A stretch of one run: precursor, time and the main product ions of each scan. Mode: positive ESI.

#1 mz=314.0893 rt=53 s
57.031,0.184 72.041,0.085 77.036,0.176 80.022,0.095 92.025,0.456 94.041,0.147 107.033,0.612 108.037,0.147 109.047,0.338 125.001,0.084 134.044,1.000 150.002,0.170 165.019,0.174 239.061,0.093

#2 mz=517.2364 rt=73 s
55.020,1.000 55.051,0.274 57.072,0.490 82.975,0.456 89.060,0.284 91.058,0.839 108.042,0.447 110.060,0.478 112.988,0.338 127.032,0.766 140.065,0.470 195.103,0.281 232.087,0.357 280.055,0.320

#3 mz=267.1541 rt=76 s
55.933,0.164 63.022,0.222 67.042,0.224 77.024,0.213 78.045,0.357 115.052,1.000 128.058,0.205 140.046,0.227 140.057,0.222 141.045,0.375 146.060,0.206 167.052,0.124 205.077,0.143 208.091,0.085

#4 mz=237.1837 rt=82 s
51.001,0.641 53.015,0.628 54.997,0.069 55.031,0.609 65.009,0.061 67.026,0.115 77.006,0.812 79.022,1.000 81.033,0.198 91.016,0.063 102.003,0.177 103.012,0.175 105.025,0.075 125.988,0.157

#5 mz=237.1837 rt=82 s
51.001,0.288 53.016,0.272 55.031,0.485 55.909,0.183 65.009,0.613 67.026,0.228 69.039,0.116 77.007,1.000 78.006,0.325 79.020,0.726 91.014,0.189 95.048,0.230 131.003,0.343 149.985,0.244

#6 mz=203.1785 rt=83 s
51.001,0.461 55.031,0.077 65.012,0.391 66.003,0.151 67.026,0.094 68.031,0.125 77.006,1.000 91.016,0.591 103.016,0.217 115.006,0.617 116.008,0.052 127.001,0.047 128.011,0.290 129.012,0.073

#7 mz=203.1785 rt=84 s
51.001,0.385 55.031,0.098 65.012,0.392 66.014,0.087 67.028,0.180 77.006,1.000 78.026,0.129 79.020,0.351 91.016,0.654 92.018,0.110 95.043,0.091 106.024,0.142 115.005,0.145 128.009,0.089

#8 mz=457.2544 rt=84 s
55.008,1.000 66.954,0.525 67.029,0.822 79.021,0.786 81.032,0.389 109.056,0.439 110.963,0.307 128.007,0.327 134.954,0.932 136.113,0.236 152.012,0.502 164.997,0.677 174.966,0.792 209.017,0.573

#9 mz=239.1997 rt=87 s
53.050,0.084 55.064,1.000 57.080,0.342 66.050,0.030 69.080,0.336 75.038,0.324 77.050,0.509 79.067,0.374 91.069,0.346 93.075,0.175 95.067,0.344 166.096,0.288

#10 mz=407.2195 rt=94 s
54.996,0.461 55.031,0.741 77.007,0.701 80.033,0.475 91.016,0.547 104.987,0.936 105.995,0.377 117.022,0.493 128.009,0.711 141.008,0.435 151.998,0.471 164.998,1.000 167.010,0.373 180.992,0.369

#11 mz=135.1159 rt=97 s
49.994,0.050 51.001,1.000 52.004,0.036 55.909,0.190 65.013,0.149 77.005,0.126 78.015,0.145 91.018,0.086

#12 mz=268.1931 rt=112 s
66.020,0.284 77.008,0.966 80.018,0.239 91.016,0.707 107.018,0.287 115.008,0.222 117.008,0.275 118.015,0.759 141.009,0.211 165.997,0.238 167.004,1.000 168.011,0.912 169.013,0.222 182.012,0.208

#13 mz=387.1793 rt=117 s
51.016,0.088 53.032,0.050 57.026,0.044 77.029,0.479 78.033,0.045 79.044,0.634 80.047,0.029 91.044,0.109 93.059,0.058 103.042,0.189 104.047,0.024 105.058,1.000 106.061,0.125 119.034,0.025

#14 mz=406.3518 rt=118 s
55.013,0.084 55.047,0.071 57.064,0.664 58.059,0.131 70.057,1.000 71.051,0.072 72.075,0.068 84.076,0.057 88.063,0.086 89.067,0.087 221.051,0.073 221.075,0.117 222.065,0.093 241.166,0.066

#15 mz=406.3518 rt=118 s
57.064,0.416 58.069,0.166 70.057,1.000 88.067,0.404 116.032,0.118 118.046,0.108 156.046,0.127 167.050,0.125 172.058,0.144 219.067,0.118 222.070,0.180 246.065,0.129 275.085,0.112 382.781,0.134

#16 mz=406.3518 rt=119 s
55.050,0.146 57.027,0.208 57.063,0.566 70.057,1.000 102.080,0.212 128.045,0.102 168.050,0.112 169.054,0.112 179.051,0.124 180.063,0.097 196.057,0.096 207.062,0.125 208.085,0.094 237.066,0.101

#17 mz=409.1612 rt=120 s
117.044,1.000 132.051,0.438 165.056,0.467 180.065,0.684 192.057,0.611 193.056,0.363 195.066,0.536 207.038,0.434 209.080,0.492 222.066,0.638 233.080,0.376 234.085,0.571 251.074,0.412 285.100,0.590

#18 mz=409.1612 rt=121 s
104.038,0.413 106.051,0.716 130.059,0.418 130.070,0.277 132.052,0.229 143.043,0.407 143.059,0.317 167.054,0.708 195.062,1.000 195.949,0.078 206.053,0.407 232.075,0.483 237.081,0.159 257.082,0.146

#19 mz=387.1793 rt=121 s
77.030,0.366 79.046,0.324 80.049,0.033 91.043,0.074 103.043,0.175 105.059,1.000 106.060,0.073 223.098,0.020

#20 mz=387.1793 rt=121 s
53.034,0.026 63.012,0.025 65.030,0.035 69.023,0.023 77.030,0.362 79.045,0.445 80.049,0.034 91.043,0.077 103.042,0.185 104.051,0.022 105.058,1.000 106.060,0.108

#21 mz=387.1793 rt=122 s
65.033,0.028 77.030,0.378 79.046,0.344 80.049,0.025 91.046,0.077 103.043,0.188 104.046,0.042 105.058,1.000 106.061,0.123

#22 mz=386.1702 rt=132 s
72.999,0.080 88.020,1.000 181.073,0.104 186.036,0.189 198.037,0.088 201.043,0.088 212.037,0.191 213.042,0.180 218.004,0.136 224.029,0.699 226.043,0.089 244.010,0.098 245.019,0.223 256.009,0.079

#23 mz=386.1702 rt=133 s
72.995,0.167 88.021,1.000 141.979,0.092 154.065,0.113 167.072,0.082 181.075,0.133 185.025,0.089 186.038,0.090 211.037,0.101 224.030,0.416 225.038,0.125 238.043,0.078 239.060,0.081 245.018,0.116

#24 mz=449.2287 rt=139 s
77.028,0.365 88.065,1.000 95.071,0.174 156.065,0.184 156.083,0.114 231.058,0.419 258.993,0.034 290.154,0.107 294.073,0.398

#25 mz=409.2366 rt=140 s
55.033,0.363 57.010,0.359 69.006,0.782 81.036,0.358 91.018,0.594 104.990,1.000 131.030,0.363 141.014,0.355 153.006,0.341 178.005,0.915 179.011,0.916 180.990,0.605 193.020,0.344 223.991,0.454

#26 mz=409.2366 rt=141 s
55.030,0.185 67.026,0.352 69.006,0.371 79.022,0.233 91.016,0.351 104.989,1.000 116.012,0.231 128.007,0.285 156.023,0.213 165.001,0.202 167.013,0.192 178.002,0.928 180.988,0.478 193.989,0.292

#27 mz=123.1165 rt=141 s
49.994,0.298 51.001,1.000 53.016,0.037 55.911,0.078 61.990,0.041 77.005,0.107

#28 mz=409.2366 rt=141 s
67.026,0.738 69.003,0.395 77.006,1.000 79.022,0.477 91.015,0.581 104.989,0.943 126.999,0.717 128.006,0.812 141.012,0.402 151.996,0.510 167.011,0.468 178.004,0.481 180.987,0.549 206.992,0.456

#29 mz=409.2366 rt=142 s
55.032,0.396 67.028,0.475 69.005,1.000 77.008,0.835 91.015,0.801 97.025,0.435 104.993,0.955 105.028,0.529 128.013,0.375 129.015,0.669 152.002,0.550 153.005,0.608 178.009,0.554 180.993,0.622

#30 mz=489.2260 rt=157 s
77.038,0.111 79.053,0.153 91.053,0.089 103.053,0.078 105.069,1.000 106.072,0.070 119.048,0.059

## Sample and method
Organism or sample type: Antarctic bacteria
MS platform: Agilent QTOF
Preparation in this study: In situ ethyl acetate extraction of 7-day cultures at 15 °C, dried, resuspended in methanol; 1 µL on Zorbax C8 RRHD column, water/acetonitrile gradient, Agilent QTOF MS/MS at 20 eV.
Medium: ISP4
Data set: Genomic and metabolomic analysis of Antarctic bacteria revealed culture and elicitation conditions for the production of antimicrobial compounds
